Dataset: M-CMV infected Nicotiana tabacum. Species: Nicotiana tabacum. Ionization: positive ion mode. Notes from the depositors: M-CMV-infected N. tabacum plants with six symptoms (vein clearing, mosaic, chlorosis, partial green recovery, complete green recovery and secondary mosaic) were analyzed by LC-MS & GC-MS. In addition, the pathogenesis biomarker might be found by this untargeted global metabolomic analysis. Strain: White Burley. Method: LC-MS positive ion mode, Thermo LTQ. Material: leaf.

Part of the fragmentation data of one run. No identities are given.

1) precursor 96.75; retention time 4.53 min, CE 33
mass/charge:
96.95; 67.93; 78.87
Rel. Int.:
100; 1; 1

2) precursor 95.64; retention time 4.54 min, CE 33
mass/charge:
95.88; 95.05
Rel. Int.:
100; 49

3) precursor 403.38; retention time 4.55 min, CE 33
mass/charge:
385.29; 234.09; 357.16; 359.15; 386.40; 358.22; 313.12; 384.47; 190.03; 356.32; 235.02; 216.15; 208.22; 339.31; 360.26; 314.31; 233.09
Rel. Int.:
100; 70; 62; 31; 26; 25; 23; 21; 21; 13; 10; 9; 5; 4; 4; 4; 4

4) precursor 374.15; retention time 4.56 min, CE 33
mass/charge:
357.00; 235.07; 339.12; 253.21
Rel. Int.:
100; 18; 8; 7

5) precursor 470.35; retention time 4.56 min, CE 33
mass/charge:
453.27
Rel. Int.:
100

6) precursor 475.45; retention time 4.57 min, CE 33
mass/charge:
457.53; 431.30; 347.05; 405.47; 458.35; 348.23; 456.35; 459.81; 432.43; 395.21; 367.28; 437.63; 430.04; 308.83; 277.15; 388.37; 444.29; 387.21; 296.39; 415.47; 309.45; 438.59; 339.44; 331.98; 316.31; 425.09; 321.55; 239.40; 327.97; 171.96; 374.39; 369.19
Rel. Int.:
100; 53; 45; 25; 25; 17; 14; 13; 12; 9; 8; 8; 7; 7; 6; 6; 6; 5; 5; 5; 5; 4; 4; 4; 4; 4; 4; 4; 4; 4; 3; 3

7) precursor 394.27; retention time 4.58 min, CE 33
mass/charge:
377.14; 209.16; 191.21
Rel. Int.:
100; 93; 11

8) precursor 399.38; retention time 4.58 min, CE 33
mass/charge:
381.33; 380.26; 355.34; 339.23; 363.24; 309.23; 367.30; 382.48; 340.31; 353.38; 325.47; 307.40; 231.16; 308.23; 338.24; 354.35; 352.39; 345.00; 204.95; 335.35; 278.72; 259.05; 368.32; 366.41; 281.32; 205.97; 249.95; 310.19; 337.29; 384.40; 211.13; 189.95; 385.35; 369.12; 313.16; 347.16
Rel. Int.:
100; 68; 52; 46; 46; 41; 18; 17; 17; 14; 11; 11; 11; 11; 10; 10; 9; 9; 9; 9; 8; 8; 7; 6; 6; 6; 6; 6; 6; 6; 6; 6; 5; 5; 5; 5

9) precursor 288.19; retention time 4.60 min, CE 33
mass/charge:
253.21; 252.52; 270.09; 269.36; 271.07; 127.08
Rel. Int.:
100; 16; 15; 9; 4; 3

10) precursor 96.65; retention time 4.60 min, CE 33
mass/charge:
95.91; 96.85
Rel. Int.:
100; 95

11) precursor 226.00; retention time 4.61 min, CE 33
mass/charge:
209.06
Rel. Int.:
100

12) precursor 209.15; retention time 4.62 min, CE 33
mass/charge:
133.94; 132.98; 135.03
Rel. Int.:
100; 36; 29

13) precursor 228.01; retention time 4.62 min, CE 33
mass/charge:
210.12; 211.17; 209.27
Rel. Int.:
100; 4; 4

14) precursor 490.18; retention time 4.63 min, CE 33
mass/charge:
473.28
Rel. Int.:
100

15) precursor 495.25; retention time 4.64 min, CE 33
mass/charge:
477.34; 327.35; 476.41; 420.46; 478.46; 421.52; 451.45; 449.35; 463.51; 475.37; 409.27; 448.20; 367.52; 459.54; 482.49; 270.28; 462.43; 255.35; 417.78; 435.60; 328.40; 495.41; 334.39; 325.25; 424.78; 458.56; 343.47; 484.24; 467.23; 450.67; 346.45; 361.43; 437.21; 298.57; 466.32; 329.54
Rel. Int.:
100; 73; 68; 46; 38; 28; 20; 16; 15; 15; 15; 14; 14; 14; 13; 13; 13; 12; 11; 9; 9; 8; 8; 8; 8; 8; 8; 7; 7; 7; 7; 6; 6; 6; 6; 6

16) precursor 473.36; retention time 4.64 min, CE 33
mass/charge:
429.38; 430.36; 385.33; 386.28; 341.29; 342.29
Rel. Int.:
100; 47; 29; 17; 7; 3

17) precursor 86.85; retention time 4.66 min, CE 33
mass/charge:
86.89; 68.97
Rel. Int.:
100; 1

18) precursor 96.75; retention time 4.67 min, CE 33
mass/charge:
95.94; 96.88
Rel. Int.:
100; 61

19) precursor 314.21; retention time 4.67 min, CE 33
mass/charge:
191.99; 135.06; 193.07; 134.11; 191.18; 133.13
Rel. Int.:
100; 55; 41; 36; 7; 6

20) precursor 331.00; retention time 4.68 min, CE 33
mass/charge:
313.28; 257.17; 314.33; 312.26; 295.22; 298.21; 299.17; 284.77; 285.44; 255.15; 205.24; 208.97; 286.57; 267.20; 277.13; 271.10; 176.94
Rel. Int.:
100; 30; 20; 17; 14; 10; 7; 5; 5; 5; 4; 4; 4; 4; 3; 3; 3

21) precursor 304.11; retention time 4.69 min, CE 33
mass/charge:
286.95; 199.06; 286.29; 285.25
Rel. Int.:
100; 23; 18; 7

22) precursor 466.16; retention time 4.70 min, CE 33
mass/charge:
295.12; 258.96; 258.25; 240.90; 137.12; 277.17; 448.24; 287.08; 223.08; 269.40; 447.22; 177.12; 281.35
Rel. Int.:
100; 52; 18; 12; 9; 7; 6; 6; 6; 5; 3; 3; 3

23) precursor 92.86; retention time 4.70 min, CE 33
mass/charge:
92.89; 60.85; 76.98; 57.95
Rel. Int.:
100; 23; 2; 1

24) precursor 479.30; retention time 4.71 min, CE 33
mass/charge:
275.22; 317.17; 423.25; 299.25; 261.19; 318.20; 424.38; 257.09; 276.26; 245.11; 300.28; 460.28; 461.28; 203.05; 359.21
Rel. Int.:
100; 89; 84; 38; 20; 14; 11; 10; 9; 8; 5; 4; 4; 3; 3

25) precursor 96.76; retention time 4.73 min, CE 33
mass/charge:
95.91; 96.98
Rel. Int.:
100; 54

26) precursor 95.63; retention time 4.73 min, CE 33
mass/charge:
95.91; 94.93
Rel. Int.:
100; 36

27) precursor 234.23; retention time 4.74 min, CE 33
mass/charge:
217.03; 150.96
Rel. Int.:
100; 6

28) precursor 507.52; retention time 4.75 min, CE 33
mass/charge:
327.27; 329.31; 489.57; 202.93; 328.33; 460.40; 461.44; 309.31; 490.59; 330.39
Rel. Int.:
100; 28; 20; 19; 18; 18; 18; 7; 6; 5

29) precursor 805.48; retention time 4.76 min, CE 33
mass/charge:
643.37; 773.56; 611.49; 772.65; 490.43
Rel. Int.:
100; 93; 71; 11; 4

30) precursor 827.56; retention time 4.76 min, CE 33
mass/charge:
795.45; 796.48; 541.43
Rel. Int.:
100; 38; 4

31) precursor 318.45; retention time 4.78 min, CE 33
mass/charge:
256.37; 257.37; 300.40
Rel. Int.:
100; 16; 11

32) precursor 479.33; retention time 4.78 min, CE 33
mass/charge:
275.08; 317.22; 423.34; 257.17; 245.06; 318.25; 359.19; 276.09; 424.49; 299.32; 261.26; 460.50; 246.26; 461.47; 171.12; 258.36
Rel. Int.:
100; 99; 46; 39; 31; 15; 14; 10; 9; 5; 5; 4; 4; 4; 3; 3

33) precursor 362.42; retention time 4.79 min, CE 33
mass/charge:
300.36; 256.34; 301.47; 344.38; 257.40
Rel. Int.:
100; 25; 19; 6; 4

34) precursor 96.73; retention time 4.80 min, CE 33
mass/charge:
97.00; 68.92
Rel. Int.:
100; 1

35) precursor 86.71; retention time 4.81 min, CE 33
mass/charge:
86.81; 68.86
Rel. Int.:
100; 1

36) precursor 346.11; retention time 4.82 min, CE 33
mass/charge:
212.96; 293.14; 275.28; 172.95; 311.23; 155.12; 310.61; 195.14; 328.28; 257.37; 235.09
Rel. Int.:
100; 91; 75; 70; 32; 18; 16; 14; 4; 4; 3

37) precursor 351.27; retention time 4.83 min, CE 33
mass/charge:
333.27; 281.22; 235.05; 334.40; 253.27; 195.08; 282.27
Rel. Int.:
100; 49; 34; 17; 11; 10; 6

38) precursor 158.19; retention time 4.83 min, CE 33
mass/charge:
157.99; 101.99; 90.87; 115.98; 103.01
Rel. Int.:
100; 73; 5; 5; 3

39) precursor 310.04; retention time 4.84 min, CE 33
mass/charge:
292.89; 162.84
Rel. Int.:
100; 13

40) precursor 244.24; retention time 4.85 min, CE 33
mass/charge:
226.14
Rel. Int.:
100
